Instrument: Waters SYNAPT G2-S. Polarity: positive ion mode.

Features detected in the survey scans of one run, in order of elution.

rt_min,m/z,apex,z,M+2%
1.63,274.896,2.3e2,-,-
1.63,256.901,2.2e2,-,-
1.63,166.959,2.1e2,-,-
1.63,198.922,2.0e2,-,-
1.63,136.953,2.0e2,-,-
1.63,233.913,1.8e2,-,-
1.63,258.886,1.7e2,-,-
1.63,430.248,1.5e2,-,-
1.66,206.977,2.1e2,-,-
1.66,202.874,2.0e2,-,-
1.66,119.087,1.5e2,-,-
1.68,154.982,3.2e2,-,-
1.68,141.004,2.3e2,-,-
1.68,202.873,1.6e2,-,-
1.69,116.932,1.6e2,-,-
1.73,154.941,3.1e2,-,-
1.73,259.908,2.6e2,-,-
1.73,279.916,1.8e2,-,-
1.73,184.940,1.8e2,-,-
1.73,220.905,1.8e2,-,-
1.74,258.865,2.0e2,-,-
1.74,223.064,1.7e2,-,-
1.74,355.069,1.5e2,-,-
1.76,230.957,2.0e2,-,-
1.76,156.975,1.7e2,-,-
1.76,347.818,1.6e2,-,-
1.78,194.954,2.7e2,-,-
1.78,273.888,2.0e2,-,-
1.81,130.159,5.1e2,-,-
1.81,146.996,4.6e2,-,-
1.81,221.162,1.8e2,-,-
1.81,143.001,1.6e2,-,-
1.81,262.891,1.6e2,-,-
1.82,150.966,2.2e2,-,-
1.82,205.014,1.9e2,-,-
1.82,258.901,1.8e2,-,-
1.82,100.932,1.8e2,-,-
1.82,220.935,1.7e2,-,-
1.84,262.860,2.4e2,-,-
1.84,277.880,1.7e2,-,-
1.84,235.026,1.6e2,-,-
1.86,190.993,1.9e2,-,-
1.86,190.964,1.9e2,-,-
1.86,276.911,1.8e2,-,-
1.87,190.944,2.2e2,-,-
1.87,195.911,2.1e2,-,-
1.87,276.906,1.9e2,-,-
1.89,365.105,2.4e2,-,-
1.89,282.221,1.7e2,-,-
1.91,230.930,2.6e2,-,-
1.91,196.132,1.8e2,-,-
1.92,194.924,2.0e2,-,-
1.92,192.925,2.0e2,-,-
1.92,258.897,1.8e2,-,-
1.92,191.917,1.7e2,-,-
1.95,198.919,2.0e2,-,-
1.95,196.956,1.7e2,-,-
1.95,263.903,1.7e2,-,-
1.95,149.962,1.6e2,-,-
1.97,170.915,2.3e2,-,-
1.97,262.862,2.0e2,-,-
1.99,140.967,2.3e2,-,-
1.99,202.941,1.9e2,-,-
1.99,295.836,1.6e2,-,-
1.99,190.940,1.5e2,-,-
1.99,241.884,1.5e2,-,-
2.00,224.920,1.9e2,-,-
2.02,180.908,1.7e2,-,-
2.02,177.956,1.6e2,-,-
2.04,253.881,2.2e2,-,-
2.04,182.980,1.8e2,-,-
2.05,172.990,3.3e2,-,-
2.05,138.964,1.6e2,-,-
2.05,268.922,1.5e2,-,-
2.07,188.988,8.6e2,-,-
2.07,184.969,3.9e2,-,-
2.07,174.987,2.6e2,-,-
2.07,240.889,2.2e2,-,-
2.07,156.962,2.0e2,-,-
2.07,184.939,1.8e2,-,-
2.07,136.922,1.7e2,-,-
2.10,195.120,2.6e2,-,-
2.10,430.241,1.9e2,-,-
2.10,213.957,1.7e2,-,-
2.10,258.150,1.5e2,-,-
2.12,190.938,1.8e2,-,-
2.12,127.957,1.5e2,-,-
2.12,259.900,1.5e2,-,-
2.13,319.085,1.6e2,-,-
2.15,142.985,3.1e2,-,-
2.15,173.961,1.7e2,-,-
2.15,216.940,1.7e2,-,-
2.17,232.885,1.6e2,-,-
2.17,347.819,1.5e2,-,-
2.18,190.943,2.2e2,-,-
2.18,276.908,2.1e2,-,-
2.18,258.950,2.1e2,-,-
2.18,212.964,1.8e2,-,-
2.18,286.890,1.6e2,-,-
2.18,232.957,1.6e2,-,-
